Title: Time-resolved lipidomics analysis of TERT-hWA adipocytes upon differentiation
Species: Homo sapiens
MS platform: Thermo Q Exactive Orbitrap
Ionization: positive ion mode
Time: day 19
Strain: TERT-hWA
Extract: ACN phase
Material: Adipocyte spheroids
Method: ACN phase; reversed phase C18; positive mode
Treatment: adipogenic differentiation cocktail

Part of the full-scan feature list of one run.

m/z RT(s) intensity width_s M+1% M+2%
615.4563 323 4.7e5 10 76 -
656.2270 323 2.0e5 13 56 44
593.4430 325 5.1e5 11 58 -
284.2952 328 7.6e5 16 17 -
571.4299 328 4.8e5 13 57 -
634.4477 328 4.6e5 8 - -
549.4167 333 3.6e5 11 65 -
413.2668 336 1.0e7 75 26 4
429.2409 336 2.6e6 75 24 6
803.5442 336 6.4e5 35 62 15
527.4037 336 4.1e5 11 45 -
454.2935 336 4.1e5 78 29 -
358.2509 336 2.3e5 927 - -
391.2848 342 2.5e7 48 27 -
436.3428 342 2.2e7 54 29 5
492.4055 342 7.2e5 19 32 5
422.3271 342 4.8e5 62 27 -
450.3583 342 2.7e5 38 30 -
505.3901 342 2.4e5 11 58 -
368.8831 342 2.4e5 455 - -
478.3899 344 4.7e5 22 24 -
545.3400 344 3.8e5 54 - -
560.4237 344 3.0e5 48 45 -
562.3666 344 3.0e5 54 40 -
310.3108 344 1.9e5 16 - -
590.3978 347 5.4e5 48 - -
300.8957 347 2.9e5 460 19 -
416.3740 350 1.0e7 11 26 4
371.3160 350 8.0e6 11 24 4
393.2983 350 5.2e6 13 25 3
388.3428 350 3.8e6 11 23 3
504.3609 350 3.4e6 56 - -
409.2722 350 8.1e5 13 23 -
783.5754 350 3.3e5 13 55 -
402.3583 350 2.7e5 16 24 -
449.3243 350 2.6e5 24 - -
591.4014 355 2.2e5 51 26 -
506.3676 355 2.1e5 54 - -
478.1787 366 2.8e5 43 34 24
476.3296 368 2.2e6 54 33 6
459.3029 368 7.1e5 56 33 -
497.2590 368 2.2e5 43 34 -
505.3643 371 1.2e6 54 - -
481.2849 371 7.2e5 45 32 6
702.2146 374 9.7e5 13 61 49
368.4256 379 4.3e5 40 30 -
983.5661 379 2.3e5 19 66 28
419.3163 382 1.5e6 59 29 4
457.2722 382 3.1e5 53 33 -
441.2983 384 1.2e6 59 30 4
464.3744 390 1.4e6 78 31 5
548.3875 398 1.5e6 11 34 -
503.3294 398 9.7e5 11 32 -
520.3561 398 5.9e5 11 - -
525.3116 398 2.2e5 8 - -
312.3266 408 2.8e5 19 20 -
338.3422 416 1.9e6 11 24 -
478.3901 416 6.9e5 45 - -
433.3322 416 5.7e5 40 29 -
455.3140 416 5.6e5 35 29 -
360.3243 416 2.2e5 11 - -
479.3940 425 2.2e5 51 17 -
575.3743 425 2.1e5 11 - -
488.8733 430 3.6e5 355 - -
612.1645 430 2.1e5 24 46 35
552.1978 433 9.2e5 27 50 29
776.2335 433 5.3e5 11 74 57
702.5083 443 4.0e5 21 44 10
492.4057 446 4.4e6 40 34 6
447.3476 448 5.0e6 40 30 5
469.3298 448 4.5e6 40 30 5
485.3038 448 1.1e6 40 32 7
576.4058 464 3.4e5 11 35 -
461.3634 475 6.1e5 35 - -
483.3455 475 5.8e5 35 32 5
506.4215 475 5.5e5 32 34 6
425.3634 475 4.2e5 48 30 -
470.4214 475 3.4e5 48 37 -
852.5613 478 3.6e5 13 47 18
809.5188 478 2.2e5 11 47 -
826.5454 480 1.0e6 13 44 13
549.4889 480 2.9e5 11 39 -
831.5008 480 2.4e5 11 55 -
876.5610 483 3.0e5 11 49 -
734.4980 494 1.0e6 16 40 12
850.2526 494 3.4e5 11 76 69
516.4270 494 3.3e5 22 31 -
521.3823 494 2.6e5 22 32 -
467.3174 499 2.3e5 19 25 -
626.2165 502 1.5e6 16 56 37
462.3622 502 2.9e5 21 26 -
490.3933 502 2.1e5 19 31 -
675.5444 510 4.6e5 24 38 10
678.5077 510 4.0e5 24 41 9
847.6044 510 3.8e5 13 45 -
553.3904 513 4.4e5 13 34 -
531.4084 513 3.2e5 13 32 -
730.5388 515 1.5e7 21 45 11
701.5600 515 4.1e5 24 50 10
781.5576 515 2.0e5 24 - -
704.5232 518 5.6e6 27 43 10
820.5080 518 2.1e5 24 46 -
688.4919 523 2.8e6 13 41 10
752.5204 523 9.5e5 24 45 11
726.5052 523 4.4e5 24 38 10
759.5880 526 4.3e6 13 44 11
570.5478 526 1.1e6 13 39 9
764.5434 526 8.6e5 13 43 12
742.5616 526 5.9e5 13 42 -
786.5254 526 4.4e5 13 44 -
755.5575 526 3.8e5 16 - -
710.4738 526 2.8e5 13 47 -
758.5837 526 2.4e5 13 - -
854.5128 526 2.0e5 13 - -
662.4763 528 2.5e5 19 43 -
1194.8197 531 2.3e5 11 87 -
756.5552 534 5.1e5 64 45 -
780.5549 544 5.3e5 21 47 -
854.5766 547 1.2e6 13 48 13
577.5199 547 3.6e5 13 41 -
859.5318 547 3.4e5 13 50 -
837.5500 547 2.5e5 13 47 -
689.5599 550 2.3e5 24 44 -
924.2715 552 2.0e5 11 94 79
738.5081 555 2.9e5 16 48 -
718.5392 558 2.6e5 27 42 -
559.4343 566 2.7e5 11 - -
752.4897 569 1.1e6 13 55 15
762.5291 569 7.1e5 19 48 13
353.2479 569 3.7e5 13 26 -
443.2799 569 2.9e5 13 30 -
544.4582 569 2.5e5 16 34 -
383.2220 569 2.1e5 11 - -
549.4136 569 2.0e5 16 33 -
547.4002 571 3.1e5 11 40 -
569.3823 571 2.9e5 11 31 -
700.2354 574 6.3e5 13 67 51
806.5702 574 4.6e5 24 50 -
634.8770 574 2.5e5 246 - -
255.0591 577 2.1e5 345 - -
536.1661 579 1.7e6 19 50 30
556.8609 579 2.7e5 342 - -
624.8483 579 2.1e5 307 - -
702.8646 579 2.1e5 246 - -
764.5218 585 2.5e5 13 46 -
760.6281 590 2.7e6 22 43 12
848.5386 590 3.6e5 27 51 -
738.6463 593 1.8e7 22 46 12
758.5687 593 1.4e7 27 46 11
703.5751 593 7.2e6 22 45 11
780.5507 593 1.5e6 27 47 -
725.5572 593 8.6e5 24 48 12
737.6400 593 8.0e5 22 - -
757.5820 593 4.1e5 16 93 -
732.4663 593 3.8e5 22 41 -
828.6146 593 3.7e5 19 49 -
739.5961 593 2.7e5 24 46 -
768.0432 593 2.2e5 24 27 -
732.5541 595 1.5e8 22 45 11
754.5350 595 1.7e7 24 44 11
822.5227 595 3.8e6 24 44 12
706.5384 595 3.1e6 24 42 12
782.5689 595 2.1e6 24 46 -
808.5845 595 1.2e6 24 50 17
770.5086 595 9.6e5 24 44 19
743.5443 595 8.2e5 19 95 -
890.5096 595 6.0e5 22 44 13
812.4931 595 3.8e5 22 44 36
728.5209 595 3.8e5 22 34 -
958.4989 595 3.1e5 19 44 -
839.5112 595 2.3e5 24 50 -
804.5516 595 2.2e5 24 60 -
755.0369 598 1.4e6 22 17 13
716.5232 601 3.5e6 14 43 14
738.5033 601 4.4e5 16 56 -
690.5073 603 1.9e7 14 40 9
712.4893 603 2.4e6 16 41 9
767.5421 603 5.2e5 22 31 -
744.5034 603 2.0e5 14 79 -
740.5217 606 2.5e6 14 45 12
734.4719 606 7.9e5 16 43 10
766.5384 606 5.3e5 16 - -
802.4583 606 3.4e5 16 42 -
762.5000 606 2.8e5 14 54 -
870.4445 606 2.1e5 16 44 -
554.5621 620 2.4e5 19 38 -
509.5046 623 5.3e5 16 38 -
531.4866 623 2.3e5 16 36 -
753.5578 628 6.8e5 22 - -
765.0648 628 3.4e5 19 47 -
753.6140 631 1.3e8 25 45 11
775.5948 631 1.6e7 22 44 11
752.6081 631 8.4e6 25 - -
843.5827 631 3.0e6 19 49 14
776.0967 631 1.2e6 19 18 -
784.5847 631 8.7e5 71 51 -
791.5678 631 7.8e5 19 38 14
764.6034 631 7.5e5 16 85 -
911.5702 631 6.0e5 22 43 -
705.5918 631 4.3e5 22 40 -
833.5523 631 3.8e5 22 49 34
979.5586 631 2.7e5 22 41 -
842.5778 631 2.0e5 22 - -
772.5845 631 2.0e5 33 51 -
774.5881 633 8.8e5 22 - -
746.5703 633 7.6e5 30 46 13
742.5753 633 5.8e5 33 50 -
751.6003 633 3.0e5 25 - -
860.5710 633 2.1e5 19 49 -
766.5368 636 2.0e5 19 - -
716.5594 639 1.4e6 30 44 -
700.5285 642 2.7e6 16 45 12
711.5674 642 1.9e6 14 40 9
587.4653 642 1.2e6 14 37 -
582.5100 642 7.3e5 11 38 -
722.5097 642 4.1e5 14 - -
561.4495 644 3.3e5 16 36 -
725.5308 644 2.8e5 16 - -
790.5601 644 2.7e5 22 - -
674.5129 647 8.7e6 14 41 9
718.4764 647 4.8e5 16 36 -
786.4637 647 2.2e5 16 38 -
663.4547 650 3.5e7 14 45 11
708.5122 650 3.4e7 14 48 12
680.4811 650 3.1e7 14 47 12
685.4362 650 1.5e7 14 47 11
764.5743 650 6.8e6 14 53 15
701.4104 650 3.5e6 16 48 13
750.5597 650 2.7e6 14 54 12
736.5435 650 1.7e6 14 50 17
723.5099 650 1.2e6 14 - -
694.4965 650 1.1e6 14 51 99
726.4630 650 9.4e5 14 53 15
744.5909 650 4.3e5 33 45 -
778.5899 650 4.3e5 14 54 -
722.5294 650 3.8e5 11 - -
784.5299 650 2.9e5 14 46 -
796.5645 650 2.6e5 16 57 -
1075.7143 653 2.1e5 16 62 -
610.1852 655 8.6e6 13 58 40
834.6015 658 5.8e5 24 51 -
718.5753 661 1.2e6 32 43 11
768.5539 661 2.4e5 16 - -
742.5397 666 3.3e5 16 47 -
688.5281 669 2.1e5 40 - -
786.6013 674 3.8e6 29 49 14
731.4688 674 2.9e5 13 47 -
550.2187 674 2.0e5 13 51 -
537.3957 677 3.6e5 13 33 -
532.4405 677 2.1e5 13 - -
808.5834 680 3.6e5 32 51 -
760.6438 680 2.3e5 27 47 -
560.5024 680 2.3e5 13 34 -
538.5204 680 2.0e5 13 - -
760.5863 682 4.8e7 27 47 13
744.5557 682 9.1e5 16 47 -
782.5674 685 5.0e6 27 48 -
850.5552 685 1.1e6 21 48 14
810.6014 685 7.8e5 24 50 -
836.6170 685 6.5e5 24 53 18
760.6580 685 3.4e5 27 40 -
798.5412 685 2.5e5 21 49 21
718.5398 688 7.1e6 16 44 11
734.5706 688 2.9e6 29 44 11
740.5219 688 1.0e6 19 46 -
731.6076 688 4.5e5 27 43 11
762.5027 688 4.3e5 19 40 -
756.5529 688 3.2e5 24 50 -
783.0695 688 2.8e5 19 - -
768.5543 690 1.7e6 13 47 13
790.5351 690 2.6e5 13 50 -
726.5449 709 2.3e5 16 39 -
537.5367 714 1.3e7 16 38 7
559.5185 714 6.9e6 16 39 7
582.5945 714 5.1e6 16 41 8
638.6573 714 7.4e5 16 44 10
575.4925 714 5.8e5 16 38 -
624.6416 714 2.7e5 16 45 -
568.5790 714 2.2e5 16 32 -
684.2046 722 1.3e7 16 66 51
728.5604 722 7.7e5 21 47 13
812.6180 725 4.9e5 37 49 -
610.5421 725 3.0e5 13 40 -
770.6070 725 2.1e5 37 50 -
615.4975 728 3.9e5 16 40 -
774.6020 730 2.7e5 35 - -
702.5447 733 2.9e6 19 45 10
589.4816 733 1.3e6 16 39 9
584.5264 733 6.4e5 16 40 -
724.5268 733 5.3e5 19 41 -
605.4557 733 2.9e5 13 39 -
744.5918 736 6.7e5 37 45 -
746.5090 736 2.4e5 19 46 -
679.4323 736 2.1e5 13 48 -
744.1717 738 4.2e5 16 67 51
624.2377 754 3.9e6 14 58 39
746.6069 754 4.6e5 46 46 12
652.5527 760 5.7e5 14 43 -
657.5081 760 4.7e5 14 52 14
811.6701 768 2.6e5 43 56 18
626.5368 771 5.1e5 22 37 9
631.4922 771 4.2e5 22 41 -
746.5706 776 4.9e5 19 43 14
810.5998 779 2.1e5 37 49 -
788.6176 781 2.7e6 37 50 14
531.4783 787 2.6e5 16 42 -
548.5050 789 1.7e7 16 39 8
569.4340 789 6.8e6 16 38 9
576.5359 789 5.5e6 16 41 8
553.4601 789 2.4e6 16 38 7
475.4156 789 5.8e5 16 34 -
562.5206 789 3.0e5 16 42 -
785.6545 789 2.0e5 65 - -
758.2229 795 7.3e6 13 71 58
565.5679 811 6.4e6 19 40 9
587.5496 811 3.8e6 19 39 8
610.6257 811 2.1e6 19 39 8
666.6885 811 4.0e5 19 48 -
643.5284 811 3.4e5 16 39 -
603.5235 811 3.0e5 19 44 -
638.5730 811 2.3e5 19 44 -
617.5129 816 4.6e5 14 41 -
612.5576 816 2.9e5 14 35 -
818.1901 816 2.0e5 19 - -
730.5758 819 3.2e5 22 52 -
591.4972 824 2.3e5 13 40 -
698.2564 830 6.8e6 16 70 50
726.2877 830 2.1e5 16 56 48
680.5839 843 2.0e5 27 46 -
813.6861 848 1.1e6 48 53 15
654.5683 851 3.4e6 16 44 10
659.5236 851 2.6e6 16 43 9
675.4975 851 8.3e5 16 43 13
682.5996 851 7.8e5 16 45 11
628.5526 854 3.5e5 16 38 -
633.5081 854 2.6e5 16 40 -
832.2420 864 2.2e6 16 81 65
647.4600 867 4.0e6 16 46 10
429.2410 870 6.7e5 950 - -
787.6703 880 3.9e5 43 57 14
772.2750 899 2.9e6 13 75 59
593.5992 905 1.1e6 22 42 9
615.5811 905 6.8e5 19 39 10
638.6571 905 3.2e5 24 40 -
906.2607 924 5.4e5 16 89 77
682.5994 929 1.0e6 27 46 11
687.5547 929 8.5e5 27 46 12
703.5283 929 2.7e5 27 46 -
656.5837 940 3.9e5 13 36 -
661.5393 940 2.7e5 13 43 -
846.2941 961 5.4e5 13 69 65
815.7016 972 4.3e5 61 52 -
710.6308 990 2.9e5 21 45 -
715.5860 990 2.6e5 24 48 -
795.6485 1038 2.4e5 13 47 -
790.6931 1038 2.3e5 13 57 -
818.7247 1100 8.8e5 16 56 -
823.6799 1100 8.5e5 16 52 16
839.6540 1100 2.7e5 16 63 -
797.6642 1110 1.2e6 19 50 15
792.7089 1110 1.2e6 19 56 18
813.6382 1110 3.6e5 19 55 18
766.6931 1116 3.0e5 19 47 -
771.6486 1116 2.7e5 19 59 -
351.0998 1155 2.7e5 941 - -
851.7113 1163 7.6e5 16 57 16
846.7559 1163 7.1e5 16 59 -
867.6853 1163 2.2e5 16 59 -
702.8647 1171 3.4e5 877 - -
820.7401 1174 4.2e6 16 55 16
825.6953 1174 3.7e6 16 55 16
841.6691 1174 1.0e6 16 56 21
848.7698 1174 4.0e5 16 59 16
760.8234 1177 2.1e5 883 - -
794.7244 1182 1.2e6 19 56 17
799.6797 1182 1.1e6 19 51 16
815.6538 1182 3.0e5 19 49 20
692.8360 1188 2.7e5 899 - -
770.8522 1188 2.3e5 832 - -
634.8773 1198 4.6e5 899 - -
556.8610 1198 4.3e5 920 - -
498.9023 1201 9.6e5 907 10 -
317.1154 1222 2.0e5 893 - -
905.7579 1235 1.9e5 19 55 -
848.7712 1238 2.8e6 16 58 19
853.7266 1238 2.4e6 16 62 17
869.7005 1238 6.9e5 16 56 22
876.8004 1238 2.2e5 21 63 -
874.7867 1243 3.7e5 21 61 -
879.7420 1246 3.3e5 21 57 22
822.7554 1249 2.5e6 16 56 15
827.7108 1249 2.1e6 16 53 17
566.8898 1249 6.4e5 909 - -
843.6847 1249 5.0e5 16 57 21
796.7400 1259 5.2e5 19 57 15
801.6953 1259 4.3e5 19 59 17
902.8183 1289 2.7e5 27 63 -
907.7739 1289 2.6e5 22 65 -
876.8028 1299 7.2e5 21 64 21
881.7580 1299 7.0e5 16 63 20
